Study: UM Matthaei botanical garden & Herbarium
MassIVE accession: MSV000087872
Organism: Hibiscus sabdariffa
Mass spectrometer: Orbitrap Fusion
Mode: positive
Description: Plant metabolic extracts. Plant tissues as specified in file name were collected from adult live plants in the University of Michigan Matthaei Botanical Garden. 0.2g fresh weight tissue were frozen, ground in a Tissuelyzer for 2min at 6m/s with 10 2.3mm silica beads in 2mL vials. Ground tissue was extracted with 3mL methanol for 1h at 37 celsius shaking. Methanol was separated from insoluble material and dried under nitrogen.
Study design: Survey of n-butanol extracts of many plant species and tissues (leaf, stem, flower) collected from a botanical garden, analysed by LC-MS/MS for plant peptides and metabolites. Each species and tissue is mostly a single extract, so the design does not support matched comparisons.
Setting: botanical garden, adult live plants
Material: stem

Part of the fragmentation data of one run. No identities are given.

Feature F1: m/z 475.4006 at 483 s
57.0708	149
89.0602	68
137.0091	42
153.0036	163
155.0192	178
171.0140	999
194.0287	50
194.1151	129
221.1020	96
223.1182	142
239.1130	434
391.3069	253
437.2310	68
475.4000	561

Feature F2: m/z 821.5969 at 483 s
59.0500	33
131.1068	70
177.0885	593
193.1199	999
207.0988	57
209.1512	106
223.1304	614
239.1615	178
253.1404	30
267.1562	36
309.2037	50

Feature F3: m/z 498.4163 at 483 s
153.0035	179
155.0192	187
171.0141	999
194.0302	52
221.1025	67
223.1181	146
239.1131	363
391.3061	200
475.4002	311

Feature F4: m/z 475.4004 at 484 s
137.0092	38
153.0037	171
155.0188	164
163.0733	37
171.0141	999
177.0883	43
194.0297	52
194.1156	188
221.1028	68
223.1180	205
239.1130	414
391.3065	288
457.3842	34
475.4002	591

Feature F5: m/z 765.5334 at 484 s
59.0500	33
131.1068	51
177.0885	768
193.1198	643
207.0989	198
209.1510	34
223.1303	999
239.1618	89
253.1409	318
267.1560	31
269.1722	192
339.2138	63

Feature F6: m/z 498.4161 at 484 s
137.0086	34
153.0035	176
155.0191	192
171.0141	999
194.0301	47
221.1026	70
223.1181	145
239.1131	370
391.3059	206
475.4001	321

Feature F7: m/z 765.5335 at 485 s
59.0500	34
131.1066	56
177.0884	696
193.1199	740
207.0988	223
209.1508	31
223.1303	999
239.1615	88
253.1409	310
269.1723	203
339.2150	50
369.2246	33

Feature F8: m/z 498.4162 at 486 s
153.0035	183
155.0192	185
171.0141	999
194.0302	51
221.1025	72
223.1182	155
239.1131	365
391.3060	196
475.4001	336

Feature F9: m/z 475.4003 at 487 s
153.0031	118
163.0728	806
171.0141	546
177.0885	229
179.1039	168
207.0990	113
209.1146	999
223.1176	100
239.1287	401
281.1720	131
285.1671	207
327.2139	158
391.3065	143
475.3998	354

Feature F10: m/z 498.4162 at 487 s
153.0035	177
155.0191	189
171.0140	999
194.0301	53
221.1023	65
223.1181	143
239.1130	373
391.3059	213
475.4000	326

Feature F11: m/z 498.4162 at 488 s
153.0035	169
155.0192	177
171.0141	999
194.0301	52
221.1026	63
223.1182	151
239.1131	357
391.3061	205
475.4001	315

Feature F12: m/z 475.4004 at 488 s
153.0035	152
155.0192	185
171.0141	999
221.1032	64
223.1183	195
239.1129	446
391.3062	246
407.2980	33
475.4001	587

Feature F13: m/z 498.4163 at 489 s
153.0035	175
155.0191	192
171.0141	999
194.0302	45
221.1024	60
223.1182	151
239.1130	381
391.3060	205
475.4001	333

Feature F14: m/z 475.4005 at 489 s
153.0034	157
155.0193	165
171.0141	999
194.0297	51
221.1022	85
223.1180	153
239.1130	376
391.3068	217
457.3937	30
475.4008	460

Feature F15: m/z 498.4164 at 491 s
137.0086	30
153.0035	181
155.0191	174
171.0141	999
194.0302	48
221.1023	65
223.1182	149
239.1131	349
391.3059	203
475.4001	306

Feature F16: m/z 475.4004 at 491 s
153.0035	165
155.0194	134
171.0141	999
194.0306	53
221.1030	62
223.1182	179
239.1132	399
391.3065	287
434.2991	42
457.3911	48
475.4002	608

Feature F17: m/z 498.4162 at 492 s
153.0035	163
155.0192	185
171.0141	999
194.0301	49
221.1026	62
223.1182	149
239.1131	351
391.3061	199
475.4003	307

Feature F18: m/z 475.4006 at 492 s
135.0817	47
153.0034	149
155.0191	196
171.0141	999
194.0299	53
209.1171	39
221.1015	59
223.1168	192
239.1126	459
262.1301	38
391.3051	210
457.3919	63
460.2815	33
475.4005	499

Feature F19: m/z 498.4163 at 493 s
153.0035	175
155.0191	187
171.0141	999
194.0301	49
221.1025	69
223.1182	136
239.1131	355
391.3059	187
475.4002	299

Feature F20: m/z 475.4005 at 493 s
153.0039	158
155.0193	143
171.0141	999
194.0300	47
209.1154	41
221.1027	82
223.1179	154
239.1125	424
246.1344	30
391.3047	197
457.3871	34
475.4026	516

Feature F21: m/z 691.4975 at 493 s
59.0499	44
131.1066	42
177.0885	999
193.1199	689
207.0991	292
223.1303	752
253.1408	190
265.1783	46
269.1720	73
295.1877	191
341.2298	34
631.4520	81
691.4894	320

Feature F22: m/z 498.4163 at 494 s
153.0035	181
155.0192	184
171.0141	999
194.0303	49
221.1026	67
223.1181	144
239.1130	371
391.3059	206
407.3013	30
475.4001	316

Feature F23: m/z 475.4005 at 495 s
93.0046	31
133.0230	32
153.0034	164
155.0196	167
171.0142	999
177.0891	33
194.0306	34
221.1030	59
223.1165	136
239.1126	401
391.3051	260
414.3206	42
457.3911	65
475.4008	545

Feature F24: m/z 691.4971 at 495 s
131.1071	40
177.0885	999
193.1200	698
207.0992	342
223.1304	865
253.1410	154
265.1775	63
269.1723	92
295.1884	200
311.2217	32
341.2294	51
631.4562	114
691.4880	537

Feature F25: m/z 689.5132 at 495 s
177.0885	999
179.1042	41
193.1198	762
207.0989	96
223.1301	292
239.1614	31
265.1772	125
295.1882	94
337.2353	269
351.2150	179
353.2666	44
367.2445	64
407.2414	111
455.3323	62

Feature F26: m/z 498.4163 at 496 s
153.0035	179
155.0191	183
171.0141	999
194.0301	51
221.1025	65
223.1181	148
239.1130	364
391.3060	197
475.4001	324

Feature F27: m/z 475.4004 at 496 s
153.0031	173
155.0195	137
171.0141	999
194.0302	45
221.1026	61
223.1181	202
239.1129	378
246.1335	35
391.3055	282
457.3884	45
475.4004	604

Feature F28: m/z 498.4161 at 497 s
137.0085	31
153.0034	177
155.0191	185
171.0141	999
194.0302	52
221.1024	68
223.1181	149
239.1130	354
391.3059	201
475.4001	314

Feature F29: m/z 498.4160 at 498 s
153.0034	176
155.0191	174
171.0141	999
194.0303	51
221.1024	63
223.1182	147
239.1130	360
391.3059	194
475.4001	320

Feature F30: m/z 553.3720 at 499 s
377.2672	36
433.2926	14
433.3387	7
437.2879	153
464.3052	8
479.3362	10
493.3482	203
553.3772	999

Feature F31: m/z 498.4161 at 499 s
153.0035	172
155.0191	175
171.0141	999
194.0302	50
221.1025	69
223.1182	148
239.1131	382
391.3060	205
475.4002	334

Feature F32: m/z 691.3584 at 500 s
177.0884	36
193.1201	26
194.1237	11
233.0921	34
277.1187	32
425.2303	39
481.2566	145
499.2686	27
561.2255	25
571.4317	11
631.4488	41
635.2956	42
670.3281	13
691.3602	999

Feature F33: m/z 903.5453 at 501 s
177.0885	999
191.1068	957
205.1221	141
207.0991	825
223.1302	479
235.1329	170
253.1407	827
283.1510	255
559.2665	196
561.2823	170
591.2935	160
645.3400	228
689.3643	137
721.3935	145
